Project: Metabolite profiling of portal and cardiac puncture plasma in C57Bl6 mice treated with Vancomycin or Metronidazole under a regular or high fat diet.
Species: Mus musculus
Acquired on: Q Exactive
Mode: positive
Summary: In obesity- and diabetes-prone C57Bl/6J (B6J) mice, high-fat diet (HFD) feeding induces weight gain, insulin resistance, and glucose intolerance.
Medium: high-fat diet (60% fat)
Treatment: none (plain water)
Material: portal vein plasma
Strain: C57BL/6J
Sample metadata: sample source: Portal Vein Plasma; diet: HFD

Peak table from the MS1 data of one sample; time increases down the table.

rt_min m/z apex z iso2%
6.69 87.173 1.2e6 - -
6.69 196.646 6.2e5 - -
6.69 209.091 2.9e5 - -
6.69 196.897 2.5e5 - -
6.69 787.498 2.3e5 - -
6.69 301.119 2.3e5 - -
6.70 87.619 5.2e5 - -
6.70 771.600 2.1e5 - -
6.70 84.282 1.2e6 - -
6.70 755.535 2.3e5 - -
6.71 770.561 7.9e5 1 -
6.71 117.065 3.2e5 - -
6.71 87.733 2.6e5 - -
6.71 84.618 2.2e5 - -
6.71 84.393 1.1e6 - -
6.71 84.506 7.0e5 - -
6.71 87.622 5.6e5 - -
6.72 775.596 6.1e5 - -
6.72 84.059 2.2e5 - -
6.73 84.507 1.7e6 - -
6.73 774.591 1.5e6 - -
6.73 424.339 8.4e5 1 -
6.73 639.867 1.8e5 - -
6.73 184.072 1.4e6 - -
6.73 773.617 2.7e5 - -
6.74 760.666 2.1e5 - -
6.74 189.890 3.0e5 - -
6.75 84.507 2.1e6 - -
6.75 189.639 8.3e5 2 -
6.76 84.619 9.5e5 - -
6.76 84.617 4.6e5 - -
6.76 774.629 3.4e5 - -
6.76 744.548 1.8e6 1 -
6.76 746.563 1.4e6 1 -
6.77 744.584 1.8e6 1 -
6.77 84.731 2.3e5 - -
6.77 769.552 2.2e5 2 -
6.78 84.507 1.5e6 - -
6.78 781.046 2.0e5 1 -
6.78 391.281 1.9e5 - -
